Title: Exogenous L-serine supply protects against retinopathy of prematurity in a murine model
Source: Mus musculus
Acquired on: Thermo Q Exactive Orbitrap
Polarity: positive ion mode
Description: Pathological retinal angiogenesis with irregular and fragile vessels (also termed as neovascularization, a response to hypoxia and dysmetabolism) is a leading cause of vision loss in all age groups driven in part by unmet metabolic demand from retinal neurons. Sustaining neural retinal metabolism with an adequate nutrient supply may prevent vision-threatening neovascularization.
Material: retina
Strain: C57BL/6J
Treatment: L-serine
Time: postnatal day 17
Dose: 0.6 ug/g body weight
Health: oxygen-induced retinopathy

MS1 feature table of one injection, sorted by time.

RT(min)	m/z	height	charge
11.05	197.9877	5.8e4	-
11.05	222.0964	5.2e4	-
11.05	366.1385	2.9e4	-
11.05	223.0803	2.7e4	-
11.07	406.1307	1.5e5	1
11.07	97.0287	9.5e4	-
11.07	190.1178	5.3e4	-
11.07	257.1849	4.0e4	-
11.07	429.2065	3.4e4	-
11.09	130.0860	2.7e5	1
11.09	116.0485	1.4e5	-
11.09	112.0759	8.5e4	-
11.09	347.0240	4.0e4	-
11.09	132.0765	3.8e4	-
11.12	279.0466	6.1e4	-
11.12	247.1279	3.2e4	-
11.14	176.1274	2.8e5	1
11.14	203.0518	1.9e5	-
11.14	228.0969	3.9e4	-
11.14	190.9764	3.6e4	-
11.14	160.1803	3.2e4	-
11.14	229.0494	3.0e4	-
11.16	202.0701	6.4e4	-
11.16	198.0964	3.0e4	-
11.18	146.0919	1.8e5	-
11.18	125.9938	1.1e5	-
11.18	113.0000	6.5e4	-
11.18	90.0553	4.9e4	-
11.18	156.0649	4.4e4	-
11.18	207.0789	2.6e4	-
11.20	295.0947	5.1e4	-
11.20	223.1038	3.0e4	-
11.23	148.0035	2.9e5	-
11.23	160.1074	2.0e5	-
11.23	233.1057	1.6e5	-
11.23	103.9555	1.1e5	-
11.23	144.1014	4.9e4	-
11.23	267.1359	4.4e4	-
11.23	237.1127	3.0e4	-
11.23	257.2658	2.8e4	-
11.23	306.1536	2.7e4	-
11.25	173.0203	1.6e5	-
11.25	224.0940	1.1e5	-
11.25	398.0321	9.1e4	-
11.25	127.9907	4.8e4	-
11.25	697.0983	2.9e4	-
11.25	359.1547	2.8e4	-
11.28	83.0608	2.5e5	-
11.28	518.0907	2.0e5	-
11.28	252.0345	1.1e5	-
11.28	126.0067	8.3e4	-
11.28	88.0761	8.1e4	-
11.28	768.1193	7.3e4	-
11.28	126.0408	6.1e4	-
11.28	69.8933	5.2e4	-
11.28	225.1259	3.8e4	-
11.28	118.0792	2.7e4	-
11.28	107.9912	2.5e4	-
11.31	878.1043	1.3e5	1
11.31	84.6879	8.3e4	-
11.31	710.6238	7.1e4	-
11.31	78.3581	7.1e4	-
11.31	88.4592	5.5e4	-
11.31	353.8403	5.4e4	-
11.31	157.2610	4.6e4	-
11.31	115.5384	4.6e4	-
11.31	187.1544	4.4e4	-
11.31	86.8213	4.2e4	-
11.31	67.3103	4.0e4	-
11.31	814.5975	4.0e4	-
11.31	813.5991	4.0e4	-
11.31	393.0763	3.9e4	-
11.31	69.8675	3.9e4	-
11.31	100.0395	3.8e4	-
11.31	759.6060	3.7e4	-
11.31	539.0205	3.0e4	-
11.31	141.1382	3.0e4	-
11.31	117.0659	2.7e4	-
11.31	115.4835	2.6e4	-
11.31	643.1056	2.6e4	-
11.33	898.1457	2.8e5	1
11.33	131.0335	2.6e5	-
11.33	398.0886	2.0e5	-
11.33	85.0418	1.9e5	-
11.33	80.0499	1.7e5	-
11.33	89.0552	1.6e5	-
11.33	167.0478	1.4e5	-
11.33	835.6382	9.7e4	2
11.33	135.0664	8.9e4	-
11.33	250.9641	8.3e4	-
11.33	127.9912	7.8e4	-
11.33	171.0758	5.5e4	-
11.33	762.1141	4.3e4	-
11.33	75.1003	3.8e4	-
11.33	87.2674	3.6e4	-
11.33	107.0606	3.3e4	-
11.33	82.1294	3.2e4	-
11.33	630.0710	3.2e4	-
11.33	87.7174	3.1e4	-
11.33	79.5328	2.9e4	-
11.33	245.1122	2.7e4	-
11.33	85.5027	2.7e4	-
11.36	131.0465	2.6e5	-
11.36	324.0577	2.0e5	-
11.36	249.1072	1.2e5	-
11.36	960.6540	6.6e4	1
11.36	100.6471	5.7e4	-
11.36	163.9771	5.7e4	-
11.36	148.1253	4.8e4	-
11.36	279.5779	4.8e4	-
11.36	120.0474	3.4e4	-
11.36	329.0037	3.3e4	-
11.36	775.0726	2.9e4	-
11.38	112.0506	2.5e5	-
11.38	129.0207	1.6e5	-
11.38	78.3591	7.7e4	-
11.38	615.1532	7.3e4	-
11.38	215.1381	6.7e4	-
11.38	310.1121	6.3e4	-
11.38	100.6481	6.2e4	-
11.38	69.8945	6.1e4	-
11.38	157.2624	5.5e4	-
11.38	684.0937	4.5e4	-
11.38	689.5837	4.4e4	-
11.38	574.8294	4.2e4	-
11.38	69.8682	3.9e4	-
11.38	83.3702	3.8e4	-
11.38	67.7680	3.3e4	-
11.38	69.0110	3.3e4	-
11.38	78.3896	3.0e4	-
11.40	84.0584	2.4e5	-
11.40	80.9641	1.5e5	-
11.40	759.1152	1.3e5	-
11.40	138.0577	7.7e4	-
11.40	298.0344	7.1e4	-
11.40	274.0910	6.7e4	-
11.40	292.1014	6.5e4	-
11.40	126.4160	6.5e4	-
11.40	102.0735	6.2e4	-
11.40	505.0557	5.4e4	-
11.40	69.8939	4.8e4	-
11.40	887.1261	4.8e4	-
11.40	413.9971	4.2e4	-
11.40	100.6461	3.8e4	-
11.43	502.0675	2.9e5	-
11.43	130.0760	2.4e5	-
11.43	634.1017	2.1e5	1
11.43	378.0458	2.1e5	-
11.43	130.0220	2.1e5	-
11.43	84.0305	1.9e5	-
11.43	136.0632	1.7e5	-
11.43	753.0890	1.5e5	1
11.43	252.0349	1.5e5	-
11.43	79.0421	1.2e5	-
11.43	110.0072	1.0e5	-
11.43	900.1430	9.9e4	-
11.43	185.1641	9.0e4	-
11.43	88.0582	8.0e4	-
11.43	125.6291	7.4e4	-
11.43	884.1298	7.0e4	-
11.43	250.9620	6.5e4	-
11.43	103.0521	4.5e4	-
11.43	78.3573	4.3e4	-
11.43	489.7806	4.1e4	-
11.43	111.0553	3.0e4	-
11.43	91.2047	3.0e4	-
11.43	81.1157	2.9e4	-
11.43	82.7461	2.9e4	-
11.43	97.4973	2.9e4	-
11.45	328.1126	1.2e5	-
11.45	139.0548	1.2e5	-
11.45	131.0811	8.6e4	-
11.45	150.0665	7.8e4	-
11.45	688.5864	7.7e4	-
11.45	78.3590	7.5e4	-
11.45	254.0347	5.8e4	-
11.45	526.1024	5.2e4	-
11.45	629.0525	5.2e4	-
11.45	102.0368	4.9e4	-
11.45	151.0674	4.3e4	-
11.45	67.3104	4.0e4	-
11.45	78.3288	3.4e4	-
11.45	150.0605	3.2e4	-
11.45	78.3599	2.9e4	-
11.47	203.1382	2.6e5	-
11.47	78.3277	4.0e4	-
11.47	125.6338	3.6e4	-
11.47	77.4317	2.9e4	-
11.47	84.2131	2.5e4	-
11.49	174.0754	1.9e5	-
11.49	247.1391	1.5e5	-
11.49	587.0856	6.5e4	-
11.49	188.0366	6.2e4	-
11.49	125.9699	6.1e4	-
11.49	196.0710	5.8e4	-
11.49	384.0728	3.0e4	-
11.49	273.0175	2.7e4	-
11.49	260.0619	2.7e4	-
11.49	223.0443	2.7e4	-
11.51	245.0792	1.7e5	-
11.51	233.1123	9.5e4	-
11.51	84.6865	6.7e4	-
11.51	109.0149	5.3e4	-
11.53	495.1083	1.2e5	-
11.53	126.1021	6.5e4	-
11.53	173.0914	6.5e4	-
11.53	104.1071	6.4e4	-
11.53	620.1229	5.4e4	-
11.53	345.1392	4.7e4	-
11.53	157.0600	4.6e4	-
11.53	290.0192	4.5e4	-
11.53	213.0392	4.4e4	-
11.53	121.0627	3.6e4	-
11.53	302.1337	3.4e4	-
11.53	423.0778	2.6e4	-
11.55	78.0676	2.8e5	-
11.55	107.0655	1.9e5	-
11.55	114.0663	8.7e4	-
11.55	126.1242	4.7e4	-
11.55	655.0358	3.0e4	-
11.58	97.0287	9.4e4	-
11.58	120.0421	8.7e4	-
11.58	184.0727	3.4e4	-
11.60	530.0228	2.1e5	1
11.60	255.0634	9.9e4	-
11.60	497.1143	9.8e4	2
11.60	349.0533	9.7e4	-
11.60	96.0684	7.2e4	-
11.60	97.0763	5.4e4	-
11.60	90.0707	5.3e4	-
11.60	99.0919	4.5e4	-
11.60	356.0396	4.1e4	-
11.60	115.1230	4.1e4	-
11.60	348.0690	3.9e4	-
11.60	204.9947	3.4e4	-
11.60	310.2576	3.0e4	-
11.62	428.0356	2.4e5	-
11.62	241.0478	2.3e5	-
11.62	137.0453	1.8e5	-
11.62	275.0515	1.4e5	-
11.62	584.0875	1.3e5	-
11.62	422.0348	1.2e5	-
11.62	95.0606	1.0e5	-
11.62	109.0761	8.0e4	-
11.62	171.0887	5.2e4	-
11.62	234.1075	3.8e4	-
11.62	144.9500	3.1e4	-
11.62	384.1137	3.0e4	-
11.62	215.0687	2.7e4	-
11.64	136.0614	1.4e5	-
11.64	132.0937	1.4e5	-
11.64	252.1431	7.5e4	-
11.64	146.0919	4.8e4	-
11.64	75.1002	4.1e4	-
11.66	205.1176	6.6e4	-
11.66	186.1116	4.1e4	-
11.66	198.1228	3.7e4	-
11.68	174.0867	2.7e5	-
11.68	345.1045	1.4e5	-
11.68	286.1386	1.2e5	-
11.68	187.1069	9.8e4	-
11.68	133.0623	8.5e4	-
11.68	152.0561	4.7e4	-
11.68	115.0947	2.9e4	-
11.70	103.9555	1.2e5	-
11.73	68.0500	3.1e5	-
11.73	298.0514	2.2e5	-
11.73	105.9537	6.2e4	-
11.75	88.4586	8.1e4	-
11.77	162.2615	2.4e5	-
11.77	132.0384	1.9e5	-
11.77	145.0684	1.1e5	-
11.77	773.0758	8.2e4	-
11.77	78.3567	8.0e4	-
11.77	115.5382	6.9e4	-
11.77	84.2131	5.6e4	-
11.79	78.3586	1.9e5	-
11.79	88.4593	1.7e5	-
11.79	146.0808	1.3e5	-
11.79	78.3278	1.2e5	-
11.79	133.9991	1.0e5	-
11.79	100.1118	9.8e4	-
11.79	121.9501	8.8e4	-
11.79	84.0017	7.9e4	-
11.79	489.7813	7.8e4	-
11.79	84.5217	6.9e4	-
11.81	323.2165	1.8e5	-
11.81	161.5456	1.4e5	-
11.81	100.6472	1.3e5	-
11.81	87.2673	8.8e4	-
11.81	91.6855	8.6e4	-
11.81	85.9387	7.3e4	-
11.81	827.7306	7.1e4	-
11.81	68.3852	6.0e4	-
11.81	80.3185	5.6e4	-
11.83	84.6871	1.8e5	-
11.83	226.4579	9.6e4	-
11.83	69.8940	9.6e4	-
11.83	88.3987	8.3e4	-
11.83	82.9534	7.0e4	-
11.83	85.7204	6.6e4	-
11.83	69.3274	6.6e4	-
11.83	90.0201	6.2e4	-
11.83	139.0176	6.2e4	-
11.83	86.5984	6.2e4	-
11.83	67.6147	5.8e4	-
11.83	85.0697	5.4e4	-
11.86	367.1484	2.6e5	-
11.86	161.5392	2.5e5	-
11.86	162.6873	2.4e5	-
11.86	110.0713	1.9e5	-
11.86	162.6804	1.0e5	-
11.86	78.3577	8.6e4	-
11.86	90.4907	8.4e4	-
11.86	523.0469	7.3e4	-
11.86	83.7905	6.4e4	-
11.88	186.1053	2.5e5	-
11.88	162.0805	1.9e5	-
11.90	188.0547	2.8e5	-
11.90	97.0287	1.9e5	-
11.90	165.0873	1.8e5	-
11.90	142.0494	1.4e5	-
11.90	165.0210	1.1e5	-
11.92	168.0763	3.0e5	-
11.92	95.0606	7.2e4	-
11.95	298.0997	2.4e5	-
11.95	314.0737	1.3e5	-
11.97	69.8936	1.6e5	-
11.99	78.3576	2.5e5	-
11.99	84.6872	2.2e5	-
11.99	827.7661	1.4e5	-
11.99	88.4581	1.4e5	-
11.99	115.5380	1.4e5	-
11.99	157.2608	1.4e5	-
11.99	684.1095	1.3e5	-
11.99	69.8675	1.1e5	-
11.99	69.0111	9.5e4	-
11.99	574.8355	9.3e4	-
12.01	629.0550	1.5e5	-
12.01	91.0524	1.1e5	-
12.01	67.7680	7.4e4	-
12.03	115.0502	2.9e5	-
12.03	131.6601	1.8e5	-
12.03	88.4592	1.8e5	-
12.03	78.3594	1.7e5	-
12.03	100.6476	1.5e5	-
12.03	158.1534	1.4e5	-
12.03	86.1583	1.0e5	-
12.03	82.3339	8.2e4	-
12.03	83.1617	8.0e4	-
12.03	84.0021	6.9e4	-
12.06	78.3587	2.2e5	-
12.06	525.2842	1.8e5	-
12.06	100.6474	1.8e5	-
12.06	190.1179	1.4e5	-
12.06	78.3277	1.4e5	-
12.06	279.5761	1.2e5	-
12.06	905.8317	1.1e5	-
12.06	462.1536	1.1e5	-
12.06	87.2675	1.1e5	-
12.06	115.4834	1.0e5	-
12.06	88.8573	8.8e4	-
12.06	86.8213	8.2e4	-
12.06	69.9200	7.9e4	-
12.06	88.3985	7.6e4	-
12.08	88.4598	2.3e5	-
12.08	90.0402	2.3e5	-
12.08	69.8942	1.8e5	-
12.08	90.0712	1.7e5	-
12.08	157.2627	1.6e5	-
12.08	88.4605	1.6e5	-
12.08	324.0580	1.5e5	-
12.08	279.5787	1.4e5	-
12.08	90.4911	1.4e5	-
12.08	78.3283	1.3e5	-
12.08	226.4579	1.2e5	-
12.08	187.1539	1.2e5	-
12.08	69.8682	1.2e5	-
12.08	187.1569	1.2e5	-
12.08	89.7854	1.1e5	-
12.08	79.9243	9.7e4	-
12.08	78.3896	8.8e4	-
12.08	115.0633	8.2e4	-
12.08	81.1158	7.7e4	-
12.08	82.5398	7.6e4	-
12.08	85.7205	7.1e4	-
12.10	136.0478	2.5e5	-
12.10	84.6879	2.2e5	-
12.10	264.1422	1.7e5	-
12.10	133.9970	1.7e5	-
12.10	237.0222	1.7e5	-
12.10	353.8381	1.6e5	-
12.10	69.8927	1.2e5	-
12.10	629.0449	1.1e5	-
12.10	827.7207	9.7e4	-
12.10	87.7174	8.3e4	-
12.10	91.2050	8.2e4	-
12.10	86.3785	8.2e4	-
12.10	85.0699	8.1e4	-
12.10	85.2856	7.6e4	-
